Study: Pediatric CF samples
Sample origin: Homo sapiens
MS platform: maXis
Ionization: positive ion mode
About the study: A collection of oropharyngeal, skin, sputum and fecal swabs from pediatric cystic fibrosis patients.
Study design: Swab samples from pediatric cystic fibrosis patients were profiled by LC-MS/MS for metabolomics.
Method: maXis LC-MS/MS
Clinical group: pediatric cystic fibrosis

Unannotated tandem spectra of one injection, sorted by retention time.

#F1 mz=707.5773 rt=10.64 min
m=128.0742 i=3 | m=179.1047 i=3 | m=181.0706 i=3
m=227.2007 i=4 | m=230.0929 i=3 | m=252.1254 i=3
m=310.2791 i=6 | m=311.2882 i=9 | m=312.3129 i=5
m=337.1093 i=6 | m=365.1329 i=100 | m=366.1337 i=24
m=386.3505 i=3 | m=429.2993 i=3 | m=704.4847 i=4
m=705.5237 i=9 | m=705.5681 i=4 | m=707.5768 i=54

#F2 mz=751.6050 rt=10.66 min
m=95.0859 i=5 | m=103.0160 i=5 | m=309.2732 i=7
m=310.2801 i=13 | m=311.2876 i=19 | m=312.2932 i=7
m=319.2364 i=4 | m=337.1056 i=5 | m=411.3641 i=6
m=439.2782 i=3 | m=494.3253 i=3 | m=510.3657 i=3
m=609.3714 i=4 | m=684.9582 i=4 | m=748.5801 i=7
m=748.6722 i=4 | m=749.6132 i=12 | m=751.6041 i=100

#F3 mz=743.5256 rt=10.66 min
m=99.0768 i=32 | m=117.0881 i=37 | m=157.1180 i=25
m=175.1302 i=35 | m=215.1396 i=16 | m=233.1719 i=41
m=234.1737 i=20 | m=309.2745 i=100 | m=310.2770 i=23
m=371.2463 i=15 | m=389.2506 i=24 | m=398.3920 i=15
m=447.2944 i=33 | m=505.3284 i=15 | m=621.4115 i=15
m=680.4692 i=15 | m=737.5062 i=15 | m=741.5851 i=31

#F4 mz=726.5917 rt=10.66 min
m=109.0659 i=6 | m=111.0743 i=5 | m=123.1150 i=6
m=201.0792 i=6 | m=237.1126 i=5 | m=267.1980 i=5
m=283.2610 i=6 | m=285.2633 i=6 | m=323.2266 i=5
m=409.2632 i=6 | m=411.3578 i=8 | m=471.3176 i=8
m=706.6382 i=5 | m=723.5051 i=5 | m=724.0111 i=5
m=724.4724 i=5 | m=724.5703 i=5 | m=726.5901 i=100

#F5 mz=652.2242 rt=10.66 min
m=93.0649 i=2 | m=223.1333 i=2 | m=337.1021 i=100
m=338.1061 i=22 | m=339.1112 i=4 | m=411.3568 i=2
m=649.4629 i=3

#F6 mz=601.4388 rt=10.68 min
m=162.1305 i=5 | m=173.1953 i=5 | m=231.0517 i=5
m=315.1519 i=6 | m=317.1684 i=100 | m=318.1779 i=11
m=319.1851 i=25 | m=333.2985 i=5 | m=337.1072 i=6
m=365.1405 i=7 | m=366.1329 i=8 | m=371.2321 i=5
m=389.2454 i=5 | m=447.2847 i=5 | m=563.3687 i=5
m=598.4364 i=4 | m=599.4240 i=12 | m=601.4432 i=40

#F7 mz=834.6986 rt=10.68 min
m=87.0389 i=8 | m=117.0880 i=15 | m=133.0798 i=15
m=175.1295 i=10 | m=191.1027 i=7 | m=207.2035 i=8
m=309.2766 i=100 | m=310.2773 i=25 | m=322.2147 i=8
m=337.0997 i=10 | m=447.2873 i=12 | m=454.8027 i=7
m=471.3742 i=7 | m=553.4216 i=9 | m=652.5978 i=8
m=831.6166 i=12 | m=832.6305 i=10 | m=834.7110 i=19

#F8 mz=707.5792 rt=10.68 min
m=95.1233 i=4 | m=127.1475 i=5 | m=135.1194 i=7
m=245.2209 i=4 | m=261.2464 i=6 | m=310.2779 i=5
m=311.2928 i=25 | m=312.2953 i=12 | m=337.1057 i=5
m=338.1111 i=6 | m=365.1330 i=100 | m=366.1360 i=21
m=367.1340 i=6 | m=499.3365 i=4 | m=641.5038 i=4
m=704.6259 i=4 | m=705.4591 i=6 | m=707.5742 i=66

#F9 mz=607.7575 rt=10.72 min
m=115.0709 i=39 | m=117.0861 i=70 | m=157.1197 i=26
m=175.1306 i=69 | m=186.1219 i=24 | m=233.1715 i=91
m=244.1654 i=27 | m=331.2068 i=28 | m=389.2476 i=88
m=390.2581 i=44 | m=438.2884 i=29 | m=438.7791 i=24
m=445.2725 i=32 | m=447.2901 i=100 | m=505.3305 i=77
m=506.3320 i=26 | m=563.3731 i=63 | m=564.3877 i=41

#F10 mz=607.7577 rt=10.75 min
m=115.0699 i=29 | m=117.0863 i=44 | m=157.1196 i=33
m=175.1312 i=56 | m=186.1201 i=26 | m=233.1748 i=76
m=313.1995 i=31 | m=331.2047 i=19 | m=371.2390 i=22
m=389.2515 i=84 | m=445.2755 i=21 | m=447.2917 i=100
m=487.3184 i=26 | m=505.3333 i=55 | m=506.3328 i=28
m=563.3794 i=80 | m=564.3690 i=24 | m=605.4826 i=21

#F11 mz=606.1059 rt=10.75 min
m=115.0713 i=45 | m=117.0846 i=80 | m=175.1296 i=78
m=233.1748 i=67 | m=313.1966 i=55 | m=318.1707 i=30
m=365.1368 i=32 | m=371.2421 i=34 | m=389.2460 i=72
m=447.2914 i=100 | m=448.2957 i=33 | m=467.3080 i=40
m=505.3362 i=70 | m=506.3334 i=34 | m=561.3726 i=48
m=563.3776 i=65 | m=564.3797 i=35 | m=603.4551 i=55

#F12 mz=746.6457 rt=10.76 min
m=165.1117 i=5 | m=177.1072 i=9 | m=262.2500 i=19
m=263.2519 i=17 | m=309.2769 i=100 | m=310.2785 i=16
m=311.2919 i=17 | m=409.2683 i=8 | m=409.7624 i=5
m=438.2887 i=5 | m=467.3082 i=7 | m=467.8038 i=6
m=545.5107 i=9 | m=554.3615 i=5 | m=562.5135 i=5
m=688.5145 i=6 | m=744.8386 i=19 | m=746.6451 i=10

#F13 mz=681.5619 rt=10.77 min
m=121.0969 i=2 | m=243.0952 i=3 | m=264.1612 i=2
m=264.2753 i=3 | m=283.2650 i=2 | m=284.2644 i=3
m=337.1017 i=37 | m=338.1046 i=10 | m=343.2260 i=2
m=365.1347 i=100 | m=366.1339 i=21 | m=367.1295 i=4
m=369.2424 i=3 | m=399.2146 i=3 | m=401.2298 i=4
m=427.1927 i=3 | m=679.5366 i=6 | m=681.5606 i=81

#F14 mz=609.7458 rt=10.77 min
m=117.0869 i=20 | m=157.1181 i=11 | m=175.1306 i=17
m=186.1206 i=18 | m=233.1720 i=17 | m=331.2177 i=15
m=371.2338 i=15 | m=380.2458 i=14 | m=389.2505 i=23
m=409.2628 i=22 | m=438.2884 i=16 | m=447.2943 i=23
m=467.3049 i=13 | m=505.3316 i=25 | m=506.3375 i=23
m=525.3559 i=11 | m=563.3829 i=13 | m=609.7465 i=100

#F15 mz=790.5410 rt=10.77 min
m=175.1293 i=4 | m=183.1306 i=5 | m=221.1407 i=3
m=309.2754 i=100 | m=310.2794 i=20 | m=311.2874 i=8
m=327.1967 i=4 | m=337.1103 i=4 | m=351.3967 i=3
m=354.3099 i=4 | m=441.3570 i=4 | m=445.2231 i=8
m=722.5524 i=76 | m=723.5538 i=39 | m=724.5736 i=8
m=787.5666 i=7 | m=787.5998 i=6 | m=790.5400 i=8

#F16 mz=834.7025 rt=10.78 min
m=99.0773 i=8 | m=115.0689 i=7 | m=175.1289 i=11
m=178.1611 i=5 | m=291.2072 i=7 | m=309.2784 i=100
m=310.2800 i=28 | m=353.3008 i=5 | m=634.5761 i=7
m=679.4526 i=6 | m=764.5612 i=58 | m=765.5722 i=30
m=766.5714 i=12 | m=831.5739 i=6 | m=831.6323 i=9
m=831.6730 i=7 | m=832.6722 i=12 | m=834.7110 i=16

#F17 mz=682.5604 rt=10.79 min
m=146.1158 i=4 | m=199.1663 i=4 | m=262.1532 i=4
m=264.2654 i=4 | m=283.2604 i=5 | m=337.1030 i=30
m=338.1084 i=28 | m=339.1028 i=5 | m=365.1335 i=100
m=366.1418 i=42 | m=366.3576 i=4 | m=367.1392 i=6
m=429.2727 i=4 | m=679.5012 i=7 | m=679.5814 i=4
m=680.4526 i=5 | m=680.4988 i=8 | m=682.5630 i=71

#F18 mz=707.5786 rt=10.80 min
m=123.0762 i=4 | m=133.0851 i=7 | m=141.1622 i=4
m=145.0989 i=5 | m=167.0619 i=4 | m=309.2577 i=4
m=309.2755 i=4 | m=310.2734 i=7 | m=311.2905 i=23
m=312.2957 i=5 | m=365.1332 i=76 | m=366.1384 i=19
m=367.1399 i=4 | m=393.2214 i=6 | m=398.3848 i=4
m=411.3442 i=4 | m=705.5392 i=8 | m=707.5734 i=100

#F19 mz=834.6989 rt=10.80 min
m=117.0824 i=6 | m=175.1305 i=13 | m=226.9448 i=8
m=309.2766 i=100 | m=310.2791 i=20 | m=311.3034 i=11
m=389.2780 i=8 | m=500.4259 i=9 | m=507.4391 i=7
m=630.4659 i=7 | m=764.5616 i=64 | m=765.5683 i=30
m=766.5668 i=8 | m=796.5754 i=6 | m=831.6027 i=14
m=831.7040 i=6 | m=832.6136 i=10 | m=834.7046 i=14

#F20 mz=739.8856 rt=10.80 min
m=117.0863 i=33 | m=157.1204 i=19 | m=175.1291 i=43
m=186.1219 i=15 | m=233.1732 i=37 | m=234.1751 i=16
m=262.2496 i=43 | m=291.2176 i=18 | m=349.2581 i=16
m=447.2939 i=20 | m=505.3316 i=20 | m=544.5049 i=56
m=562.5178 i=100 | m=563.5229 i=17 | m=621.4164 i=19
m=679.4595 i=23 | m=724.5749 i=53 | m=725.5789 i=26

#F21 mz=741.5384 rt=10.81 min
m=115.0697 i=27 | m=117.0868 i=54 | m=157.1189 i=41
m=175.1307 i=54 | m=206.1371 i=29 | m=215.1398 i=19
m=233.1712 i=47 | m=262.2511 i=49 | m=389.2522 i=23
m=429.2838 i=19 | m=447.3007 i=31 | m=505.3352 i=43
m=544.5061 i=76 | m=562.5182 i=89 | m=563.5216 i=40
m=724.5690 i=100 | m=725.5725 i=33 | m=737.5043 i=28

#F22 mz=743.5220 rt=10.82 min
m=117.0869 i=36 | m=157.1185 i=35 | m=175.1289 i=46
m=215.1399 i=23 | m=233.1722 i=24 | m=262.2497 i=31
m=309.2769 i=83 | m=447.2916 i=26 | m=505.3372 i=26
m=544.5081 i=52 | m=545.5131 i=25 | m=562.5188 i=100
m=563.3704 i=23 | m=563.5228 i=24 | m=679.4627 i=31
m=724.5664 i=60 | m=725.5786 i=17 | m=737.5051 i=21

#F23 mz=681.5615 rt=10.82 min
m=95.0826 i=2 | m=123.0780 i=3 | m=127.0715 i=3
m=243.0950 i=3 | m=283.2620 i=5 | m=284.2641 i=5
m=285.2666 i=2 | m=289.0958 i=2 | m=337.1020 i=46
m=338.1061 i=10 | m=339.1120 i=4 | m=365.1342 i=100
m=366.1375 i=22 | m=645.4507 i=2 | m=679.4832 i=4
m=679.5422 i=5 | m=679.5994 i=4 | m=681.5620 i=100

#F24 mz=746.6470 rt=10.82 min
m=133.0831 i=4 | m=262.2493 i=20 | m=263.2582 i=10
m=309.2767 i=100 | m=310.2780 i=14 | m=311.2910 i=9
m=313.1967 i=4 | m=380.2529 i=6 | m=438.2952 i=4
m=505.3360 i=6 | m=545.5074 i=5 | m=546.5094 i=4
m=563.5126 i=5 | m=583.3771 i=5 | m=679.4620 i=5
m=737.5136 i=4 | m=744.8388 i=15 | m=746.6485 i=5

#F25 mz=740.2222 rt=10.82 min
m=117.0857 i=47 | m=157.1202 i=33 | m=175.1299 i=72
m=233.1711 i=62 | m=262.2501 i=27 | m=291.2149 i=43
m=302.2009 i=29 | m=447.2884 i=28 | m=505.3376 i=24
m=544.5067 i=73 | m=545.5130 i=23 | m=562.5173 i=100
m=563.5193 i=28 | m=679.4604 i=30 | m=724.5732 i=58
m=725.5739 i=35 | m=737.4948 i=27 | m=738.5092 i=24

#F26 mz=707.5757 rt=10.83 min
m=139.0701 i=4 | m=193.1196 i=3 | m=205.1210 i=3
m=227.1972 i=4 | m=233.0765 i=6 | m=309.2809 i=6
m=310.2762 i=9 | m=311.2922 i=21 | m=312.2935 i=6
m=365.1321 i=63 | m=366.1346 i=19 | m=385.2391 i=4
m=427.2451 i=3 | m=481.3595 i=3 | m=645.4354 i=3
m=692.6528 i=3 | m=705.5349 i=9 | m=707.5800 i=100

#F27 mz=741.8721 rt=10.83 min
m=117.0868 i=85 | m=175.1310 i=100 | m=215.1595 i=45
m=233.1717 i=94 | m=291.2123 i=53 | m=309.2783 i=47
m=389.2500 i=46 | m=438.7881 i=49 | m=447.2914 i=75
m=505.3353 i=70 | m=544.5081 i=80 | m=562.5173 i=87
m=563.3711 i=67 | m=563.5172 i=41 | m=621.4137 i=49
m=724.5707 i=82 | m=737.5028 i=54 | m=739.5607 i=42

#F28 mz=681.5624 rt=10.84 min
m=144.0877 i=3 | m=183.0996 i=2 | m=207.1416 i=2
m=226.9492 i=2 | m=283.2649 i=5 | m=284.2608 i=8
m=337.0566 i=4 | m=337.1032 i=46 | m=338.1035 i=9
m=365.1346 i=100 | m=365.1910 i=3 | m=366.1345 i=25
m=367.1392 i=4 | m=399.2147 i=6 | m=401.2283 i=3
m=679.5561 i=8 | m=681.5635 i=86

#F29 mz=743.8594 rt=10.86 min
m=117.0877 i=25 | m=157.1165 i=27 | m=175.1314 i=40
m=215.1434 i=23 | m=233.1717 i=44 | m=262.2498 i=24
m=273.1819 i=32 | m=309.2751 i=100 | m=447.2940 i=24
m=467.3076 i=20 | m=544.5064 i=38 | m=562.5155 i=82
m=563.3745 i=29 | m=563.5188 i=29 | m=621.4155 i=25
m=679.4590 i=30 | m=724.5723 i=50 | m=725.5797 i=24

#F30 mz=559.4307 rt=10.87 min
m=128.0705 i=3 | m=135.0739 i=3 | m=157.0995 i=3
m=170.1357 i=3 | m=187.0502 i=4 | m=193.1189 i=3
m=273.1451 i=9 | m=274.1587 i=4 | m=275.1585 i=100
m=276.1631 i=14 | m=277.1662 i=4 | m=301.1765 i=8
m=303.1938 i=6 | m=411.3564 i=5 | m=429.3577 i=3
m=483.3843 i=3 | m=544.2650 i=3 | m=559.4297 i=18

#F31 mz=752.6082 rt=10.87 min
m=147.1119 i=8 | m=153.0868 i=5 | m=163.0743 i=5
m=171.1115 i=5 | m=201.1084 i=5 | m=216.9186 i=5
m=251.1837 i=7 | m=309.2784 i=6 | m=311.2993 i=6
m=353.2256 i=6 | m=411.2851 i=6 | m=465.3240 i=7
m=471.3047 i=8 | m=629.4476 i=8 | m=748.6028 i=5
m=749.5858 i=16 | m=750.1860 i=5 | m=752.6050 i=100

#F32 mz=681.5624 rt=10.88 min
m=240.1529 i=2 | m=243.0939 i=4 | m=283.2632 i=4
m=284.2643 i=4 | m=337.1035 i=33 | m=338.1133 i=4
m=339.1051 i=2 | m=365.1350 i=100 | m=366.1365 i=19
m=367.1419 i=8 | m=401.2240 i=3 | m=679.4904 i=4
m=679.5592 i=7 | m=681.5615 i=71

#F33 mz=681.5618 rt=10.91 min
m=147.1198 i=2 | m=151.1061 i=2 | m=284.2616 i=8
m=329.2456 i=2 | m=337.1030 i=51 | m=338.1064 i=8
m=365.1326 i=100 | m=366.1385 i=32 | m=367.1440 i=5
m=401.2237 i=4 | m=427.2018 i=5 | m=643.4119 i=2
m=678.5352 i=2 | m=679.4652 i=4 | m=679.5472 i=14
m=681.5627 i=78

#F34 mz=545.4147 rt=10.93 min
m=113.0565 i=7 | m=114.0592 i=6 | m=129.0681 i=7
m=146.0620 i=8 | m=150.1307 i=6 | m=193.0144 i=7
m=199.1615 i=6 | m=233.1114 i=100 | m=234.1156 i=19
m=251.1216 i=7 | m=254.9887 i=6 | m=261.1459 i=30
m=262.1484 i=10 | m=263.1554 i=12 | m=283.2592 i=9
m=411.3191 i=7 | m=543.5422 i=5 | m=545.4109 i=82

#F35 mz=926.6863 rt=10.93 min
m=115.0699 i=40 | m=117.0841 i=35 | m=157.1180 i=57
m=159.1315 i=24 | m=175.1283 i=100 | m=186.1210 i=27
m=233.1704 i=53 | m=234.1719 i=19 | m=291.2133 i=29
m=331.2260 i=24 | m=349.2538 i=19 | m=407.2910 i=31
m=505.3290 i=28 | m=621.4061 i=22 | m=679.4538 i=26
m=923.0173 i=23 | m=923.7143 i=21 | m=926.6939 i=48

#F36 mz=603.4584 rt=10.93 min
m=163.1617 i=4 | m=188.1505 i=5 | m=211.0973 i=6
m=233.1101 i=4 | m=260.2312 i=4 | m=261.1068 i=9
m=317.1681 i=55 | m=318.1699 i=15 | m=319.1863 i=100
m=320.1837 i=20 | m=337.1023 i=5 | m=345.2024 i=5
m=365.1381 i=17 | m=389.2508 i=4 | m=412.3629 i=6
m=447.2950 i=7 | m=601.4414 i=18 | m=603.4571 i=27

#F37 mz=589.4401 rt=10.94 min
m=111.0380 i=5 | m=149.0905 i=5 | m=191.1500 i=4
m=275.1468 i=4 | m=277.1829 i=5 | m=291.1572 i=5
m=303.1554 i=5 | m=305.1692 i=100 | m=306.1729 i=17
m=319.1855 i=5 | m=331.1778 i=6 | m=333.1991 i=13
m=337.1010 i=7 | m=573.3855 i=5 | m=587.4212 i=15
m=587.4725 i=7 | m=587.5452 i=21 | m=589.4431 i=35

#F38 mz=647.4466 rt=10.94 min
m=135.1135 i=3 | m=139.0714 i=3 | m=147.1615 i=3
m=167.0633 i=3 | m=213.0717 i=9 | m=214.0764 i=6
m=255.2374 i=3 | m=333.1973 i=5 | m=337.1006 i=100
m=339.3218 i=3 | m=363.2631 i=3 | m=364.2672 i=3
m=365.1415 i=3 | m=389.2239 i=4 | m=425.2155 i=3
m=535.3283 i=6 | m=645.4710 i=15 | m=647.4446 i=22

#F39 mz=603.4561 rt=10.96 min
m=95.0812 i=3 | m=211.1068 i=3 | m=236.1340 i=3
m=263.0935 i=3 | m=271.1767 i=3 | m=302.1784 i=3
m=317.1680 i=23 | m=319.1331 i=3 | m=319.1861 i=100
m=320.1894 i=13 | m=320.3409 i=3 | m=347.2214 i=3
m=365.1323 i=12 | m=366.1373 i=3 | m=389.2426 i=3
m=397.3690 i=3 | m=601.4381 i=9 | m=603.4586 i=30

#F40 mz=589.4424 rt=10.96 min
m=111.0777 i=7 | m=125.0927 i=7 | m=149.1278 i=6
m=170.1040 i=6 | m=179.1000 i=6 | m=277.1365 i=8
m=285.1130 i=6 | m=303.1879 i=17 | m=305.1710 i=100
m=306.1681 i=17 | m=306.3239 i=6 | m=319.1853 i=8
m=330.2186 i=6 | m=332.2376 i=8 | m=334.2041 i=6
m=587.4216 i=28 | m=587.5372 i=8 | m=589.4423 i=55

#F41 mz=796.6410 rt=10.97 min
m=117.0864 i=40 | m=157.1183 i=20 | m=227.1985 i=100
m=228.2014 i=11 | m=233.1712 i=27 | m=291.2161 i=11
m=310.2774 i=11 | m=447.2869 i=14 | m=467.3128 i=11
m=496.3323 i=9 | m=505.3375 i=15 | m=525.3519 i=9
m=554.3644 i=9 | m=563.3694 i=13 | m=621.4128 i=13
m=679.4702 i=18 | m=737.4968 i=10 | m=796.6337 i=69

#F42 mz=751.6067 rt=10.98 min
m=117.0922 i=2 | m=189.1029 i=2 | m=227.1961 i=7
m=228.2054 i=4 | m=251.0860 i=2 | m=309.2752 i=9
m=310.2776 i=9 | m=311.2943 i=11 | m=312.2913 i=3
m=339.3530 i=2 | m=354.3033 i=2 | m=439.3531 i=2
m=466.3072 i=3 | m=469.2945 i=5 | m=748.4920 i=16
m=748.5264 i=10 | m=749.5140 i=8 | m=751.6061 i=100

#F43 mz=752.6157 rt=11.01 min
m=159.1328 i=6 | m=221.1372 i=6 | m=227.1971 i=69
m=228.2013 i=27 | m=310.2805 i=5 | m=311.2992 i=10
m=351.8918 i=5 | m=389.2478 i=7 | m=411.3563 i=7
m=454.9724 i=7 | m=467.2683 i=6 | m=547.4266 i=8
m=618.4445 i=5 | m=737.5216 i=5 | m=749.5413 i=10
m=749.5980 i=10 | m=750.6208 i=7 | m=752.6127 i=100

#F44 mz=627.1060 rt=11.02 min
m=115.0700 i=28 | m=117.0871 i=34 | m=157.1194 i=47
m=175.1289 i=60 | m=186.1193 i=35 | m=233.1727 i=42
m=291.2147 i=24 | m=331.2058 i=23 | m=387.2395 i=26
m=389.2533 i=52 | m=438.2863 i=25 | m=445.2716 i=33
m=447.2878 i=100 | m=505.3300 i=56 | m=561.3549 i=21
m=563.3794 i=59 | m=564.3812 i=29 | m=621.4160 i=86

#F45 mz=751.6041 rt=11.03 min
m=133.0817 i=5 | m=177.1052 i=3 | m=227.1965 i=56
m=228.2003 i=7 | m=269.1000 i=5 | m=309.2766 i=10
m=310.2773 i=9 | m=311.2893 i=15 | m=365.1286 i=4
m=469.2902 i=6 | m=548.4210 i=4 | m=629.0956 i=3
m=748.5084 i=19 | m=748.5726 i=9 | m=749.4950 i=8
m=749.5316 i=11 | m=749.5900 i=5 | m=751.6056 i=100

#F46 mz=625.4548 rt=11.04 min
m=115.0698 i=28 | m=117.0867 i=100 | m=157.1180 i=36
m=175.1293 i=76 | m=186.1190 i=30 | m=233.1723 i=85
m=313.1949 i=34 | m=380.2480 i=32 | m=389.2486 i=41
m=447.2932 i=90 | m=448.2968 i=39 | m=505.3336 i=69
m=506.3348 i=22 | m=561.3647 i=22 | m=563.3769 i=72
m=621.4179 i=66 | m=622.4186 i=25 | m=623.4772 i=28

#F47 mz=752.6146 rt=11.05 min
m=111.1105 i=4 | m=175.1271 i=5 | m=177.1082 i=7
m=191.1512 i=4 | m=204.1664 i=4 | m=227.1980 i=100
m=228.2028 i=25 | m=263.0908 i=4 | m=283.2607 i=4
m=311.2863 i=11 | m=331.1910 i=4 | m=415.3207 i=4
m=567.3573 i=4 | m=615.5000 i=4 | m=749.5259 i=5
m=749.5839 i=6 | m=750.5220 i=4 | m=752.6065 i=67

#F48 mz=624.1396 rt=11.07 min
m=115.0717 i=47 | m=117.0878 i=66 | m=157.1201 i=22
m=175.1305 i=43 | m=186.1198 i=21 | m=215.1590 i=23
m=233.1707 i=74 | m=244.1667 i=24 | m=255.1626 i=17
m=331.2070 i=18 | m=389.2483 i=100 | m=438.2925 i=19
m=447.2882 i=88 | m=505.3329 i=53 | m=506.3438 i=17
m=563.3751 i=58 | m=621.4207 i=67 | m=622.4180 i=26

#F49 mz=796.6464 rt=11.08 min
m=108.0836 i=5 | m=115.0687 i=6 | m=117.0871 i=13
m=135.1141 i=6 | m=175.1287 i=16 | m=177.1131 i=7
m=227.1961 i=100 | m=228.2005 i=22 | m=233.1732 i=8
m=271.2267 i=7 | m=283.2638 i=8 | m=291.2140 i=11
m=389.2541 i=6 | m=505.3274 i=6 | m=563.3715 i=7
m=621.4158 i=7 | m=737.5045 i=9 | m=793.5939 i=7

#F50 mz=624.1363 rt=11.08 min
m=117.0868 i=78 | m=157.1183 i=48 | m=175.1296 i=91
m=186.1197 i=37 | m=211.0899 i=64 | m=215.1486 i=35
m=233.1738 i=85 | m=273.1814 i=34 | m=291.2126 i=39
m=313.1909 i=26 | m=389.2514 i=87 | m=447.2915 i=100
m=496.3262 i=39 | m=503.3225 i=29 | m=505.3363 i=91
m=506.3341 i=64 | m=563.3783 i=54 | m=621.4203 i=47

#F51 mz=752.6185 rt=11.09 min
m=133.0827 i=6 | m=227.1981 i=100 | m=228.1982 i=29
m=271.2200 i=9 | m=278.1844 i=4 | m=283.1727 i=5
m=283.2614 i=14 | m=310.2743 i=5 | m=311.2905 i=10
m=337.1023 i=6 | m=389.2510 i=5 | m=553.3912 i=4
m=629.0667 i=4 | m=749.5062 i=4 | m=749.5868 i=8
m=750.5757 i=5 | m=750.6435 i=5 | m=752.6117 i=63

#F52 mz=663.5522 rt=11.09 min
m=133.0967 i=6 | m=148.1239 i=6 | m=158.9577 i=12
m=183.0990 i=9 | m=227.1982 i=57 | m=228.2029 i=17
m=245.1225 i=6 | m=311.2912 i=23 | m=312.2965 i=11
m=337.1019 i=6 | m=365.1349 i=8 | m=378.2261 i=10
m=403.2432 i=6 | m=549.3371 i=9 | m=563.3632 i=6
m=596.4733 i=8 | m=661.4695 i=14 | m=663.5494 i=100

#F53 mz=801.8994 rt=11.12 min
m=115.0690 i=39 | m=117.0845 i=46 | m=157.1190 i=39
m=159.1366 i=39 | m=175.1306 i=100 | m=233.1726 i=90
m=235.1624 i=36 | m=273.1838 i=34 | m=337.0999 i=51
m=496.3254 i=40 | m=505.3302 i=32 | m=563.4017 i=32
m=737.4946 i=65 | m=795.5244 i=43 | m=798.5690 i=31
m=798.6392 i=58 | m=799.5749 i=74 | m=799.6359 i=35

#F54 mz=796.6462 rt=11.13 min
m=115.0723 i=7 | m=117.0865 i=13 | m=157.1186 i=9
m=159.1372 i=8 | m=173.1164 i=8 | m=175.1291 i=21
m=226.9525 i=12 | m=227.1989 i=100 | m=228.1991 i=13
m=233.1716 i=15 | m=359.2855 i=7 | m=465.3447 i=7
m=505.3343 i=12 | m=563.3672 i=11 | m=621.4108 i=7
m=679.4653 i=11 | m=737.5052 i=7 | m=796.6461 i=43

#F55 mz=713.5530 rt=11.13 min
m=169.0897 i=5 | m=221.1513 i=5 | m=226.9693 i=5
m=228.2035 i=14 | m=283.2574 i=16 | m=323.2540 i=21
m=324.2706 i=7 | m=369.2259 i=6 | m=415.3497 i=6
m=453.3029 i=5 | m=570.4355 i=6 | m=645.4396 i=16
m=677.5385 i=7 | m=709.5985 i=12 | m=710.5125 i=5
m=710.5991 i=18 | m=711.5389 i=12 | m=713.5525 i=100

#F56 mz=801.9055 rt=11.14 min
m=117.0883 i=42 | m=157.1182 i=100 | m=175.1311 i=63
m=186.1185 i=24 | m=233.1746 i=51 | m=273.1896 i=31
m=292.2176 i=23 | m=302.2086 i=37 | m=342.9116 i=25
m=389.2486 i=22 | m=438.2777 i=30 | m=505.3394 i=61
m=563.3725 i=23 | m=621.4439 i=24 | m=679.4641 i=24
m=737.5087 i=28 | m=795.5497 i=27 | m=799.5850 i=39

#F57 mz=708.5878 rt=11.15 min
m=133.0809 i=3 | m=175.1635 i=3 | m=227.1972 i=100
m=227.2318 i=3 | m=228.2032 i=16 | m=238.0251 i=2
m=246.1894 i=3 | m=309.2794 i=3 | m=310.2745 i=4
m=311.2898 i=5 | m=312.3001 i=8 | m=365.1333 i=92
m=366.1369 i=14 | m=453.2920 i=3 | m=496.3277 i=3
m=509.3592 i=3 | m=553.4227 i=3 | m=708.5831 i=64

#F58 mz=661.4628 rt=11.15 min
m=81.0631 i=9 | m=225.0707 i=13 | m=226.0746 i=11
m=227.1970 i=27 | m=229.1902 i=6 | m=309.2758 i=63
m=310.2819 i=20 | m=311.2929 i=16 | m=375.2130 i=9
m=403.2423 i=12 | m=489.3141 i=12 | m=549.3436 i=20
m=593.4511 i=6 | m=601.4365 i=9 | m=603.4470 i=6
m=658.5109 i=18 | m=659.4948 i=30 | m=661.4647 i=100

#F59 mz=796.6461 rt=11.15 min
m=115.0739 i=13 | m=117.0860 i=17 | m=125.0420 i=9
m=175.1284 i=39 | m=227.1961 i=100 | m=233.1723 i=19
m=325.2081 i=9 | m=447.2922 i=14 | m=493.3726 i=17
m=505.3381 i=16 | m=564.3809 i=9 | m=657.4716 i=9
m=679.4551 i=12 | m=737.5085 i=21 | m=793.5212 i=10
m=794.0267 i=14 | m=794.5179 i=8 | m=796.6464 i=36

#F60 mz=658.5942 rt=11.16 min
m=133.0620 i=6 | m=151.0709 i=8 | m=189.0516 i=6
m=207.0622 i=12 | m=225.0738 i=88 | m=226.0764 i=7
m=243.0816 i=10 | m=309.2760 i=100 | m=310.2798 i=6
m=311.2918 i=21 | m=403.2414 i=14 | m=404.2448 i=12
m=489.3159 i=6 | m=490.3087 i=6 | m=549.3495 i=14
m=593.4587 i=7 | m=601.4462 i=14 | m=656.4885 i=11

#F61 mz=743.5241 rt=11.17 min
m=99.0750 i=46 | m=115.0712 i=51 | m=117.0873 i=70
m=157.1165 i=44 | m=175.1289 i=81 | m=215.1440 i=36
m=233.1726 i=100 | m=309.2752 i=89 | m=389.2503 i=45
m=447.2906 i=61 | m=467.3067 i=50 | m=496.3203 i=28
m=505.3307 i=53 | m=563.3746 i=43 | m=584.5582 i=43
m=621.4130 i=55 | m=679.4531 i=37 | m=741.5640 i=44

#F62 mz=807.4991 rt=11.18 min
m=337.1024 i=37 | m=338.1056 i=4 | m=381.2565 i=3
m=493.3855 i=100 | m=494.3857 i=23 | m=495.3879 i=4

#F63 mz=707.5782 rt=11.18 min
m=183.1693 i=2 | m=227.1977 i=45 | m=228.2000 i=6
m=233.2243 i=2 | m=243.0963 i=2 | m=283.2592 i=4
m=309.2762 i=2 | m=310.2787 i=5 | m=311.2888 i=10
m=312.2965 i=4 | m=337.0988 i=4 | m=365.1342 i=42
m=366.1345 i=9 | m=648.4290 i=2 | m=704.5112 i=2
m=705.4907 i=2 | m=705.5682 i=4 | m=707.5782 i=100

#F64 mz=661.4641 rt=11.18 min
m=207.0635 i=9 | m=225.0709 i=31 | m=227.1992 i=26
m=228.2020 i=9 | m=309.2766 i=77 | m=310.2798 i=25
m=311.2935 i=16 | m=347.2217 i=6 | m=403.2449 i=8
m=404.2487 i=6 | m=489.3096 i=10 | m=549.3437 i=17
m=550.3387 i=7 | m=601.4413 i=19 | m=602.4483 i=9
m=658.5116 i=13 | m=659.4715 i=30 | m=661.4611 i=100

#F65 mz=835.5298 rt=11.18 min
m=117.0859 i=5 | m=157.1176 i=3 | m=175.1318 i=3
m=233.1719 i=4 | m=271.2305 i=2 | m=309.2771 i=5
m=365.1326 i=57 | m=366.1382 i=11 | m=381.2603 i=5
m=447.2828 i=2 | m=467.3132 i=2 | m=493.3835 i=100
m=494.3868 i=20 | m=495.3963 i=6 | m=554.3597 i=2
m=737.4907 i=2 | m=768.5935 i=3 | m=768.6317 i=2

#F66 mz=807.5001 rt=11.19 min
m=337.1016 i=32 | m=338.1061 i=6 | m=381.2578 i=6
m=493.3844 i=100 | m=494.3875 i=27 | m=495.3958 i=4

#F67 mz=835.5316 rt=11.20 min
m=149.1283 i=2 | m=157.1213 i=3 | m=309.2774 i=6
m=365.1334 i=92 | m=366.1363 i=19 | m=367.1333 i=3
m=493.3835 i=100 | m=494.3869 i=35 | m=495.3940 i=8
m=621.4047 i=2 | m=832.5786 i=2

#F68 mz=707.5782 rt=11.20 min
m=83.0592 i=2 | m=133.0814 i=3 | m=136.1154 i=2
m=205.0832 i=2 | m=227.1971 i=55 | m=228.1994 i=5
m=283.2613 i=4 | m=309.2792 i=7 | m=309.3681 i=2
m=310.2756 i=8 | m=311.2903 i=13 | m=312.3044 i=4
m=365.1335 i=43 | m=366.1355 i=10 | m=583.3940 i=2
m=629.1096 i=2 | m=705.5259 i=3 | m=707.5759 i=100

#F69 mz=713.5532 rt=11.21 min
m=163.1095 i=5 | m=176.1398 i=5 | m=228.2054 i=9
m=229.1992 i=5 | m=264.2621 i=7 | m=278.2771 i=6
m=283.2601 i=9 | m=287.0776 i=5 | m=300.2842 i=5
m=323.2559 i=6 | m=417.2271 i=6 | m=534.5240 i=5
m=579.3992 i=5 | m=705.4613 i=5 | m=709.5995 i=12
m=710.5931 i=12 | m=711.5361 i=8 | m=713.5461 i=100

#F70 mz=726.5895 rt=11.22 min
m=163.1495 i=9 | m=203.1893 i=7 | m=226.9551 i=9
m=250.2473 i=11 | m=262.2501 i=64 | m=263.2526 i=16
m=282.2773 i=8 | m=283.2608 i=6 | m=285.2674 i=6
m=286.2672 i=7 | m=443.2479 i=7 | m=473.3404 i=7
m=493.3800 i=7 | m=530.5366 i=6 | m=547.5200 i=6
m=723.5764 i=33 | m=724.5684 i=21 | m=726.5930 i=100

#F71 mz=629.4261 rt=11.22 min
m=117.0863 i=16 | m=175.1294 i=19 | m=186.1227 i=9
m=255.1538 i=10 | m=283.2611 i=100 | m=307.2611 i=11
m=313.1938 i=13 | m=323.2493 i=10 | m=331.2036 i=11
m=371.2324 i=13 | m=389.2491 i=27 | m=409.2680 i=14
m=447.2924 i=15 | m=505.3266 i=25 | m=621.4213 i=21
m=627.4579 i=11 | m=627.4926 i=16 | m=629.4219 i=50

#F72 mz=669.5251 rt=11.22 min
m=131.0650 i=5 | m=187.0904 i=5 | m=261.1068 i=5
m=323.2563 i=11 | m=325.1875 i=11 | m=342.7152 i=5
m=343.2120 i=5 | m=365.1322 i=20 | m=366.1386 i=15
m=383.2153 i=5 | m=385.1933 i=11 | m=385.2313 i=8
m=387.2100 i=11 | m=387.2522 i=16 | m=666.5829 i=10
m=667.4929 i=14 | m=667.5482 i=6 | m=669.5251 i=100

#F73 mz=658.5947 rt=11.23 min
m=179.0668 i=6 | m=195.1226 i=5 | m=197.0757 i=5
m=225.0719 i=27 | m=226.0708 i=5 | m=243.1323 i=5
m=249.1070 i=8 | m=264.1178 i=5 | m=309.2746 i=100
m=310.2825 i=27 | m=311.2896 i=22 | m=319.1821 i=5
m=347.2272 i=5 | m=403.2438 i=5 | m=531.3174 i=4
m=546.3778 i=4 | m=601.4447 i=5 | m=655.5031 i=7

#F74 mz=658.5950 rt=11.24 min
m=179.0633 i=5 | m=189.0536 i=6 | m=225.0714 i=42
m=227.0832 i=5 | m=266.1661 i=5 | m=298.2790 i=5
m=309.2764 i=100 | m=310.2769 i=27 | m=311.2907 i=29
m=319.1859 i=5 | m=345.2009 i=9 | m=345.2372 i=8
m=347.2280 i=7 | m=371.2166 i=5 | m=403.2466 i=9
m=546.3748 i=9 | m=655.4892 i=8 | m=656.4981 i=6
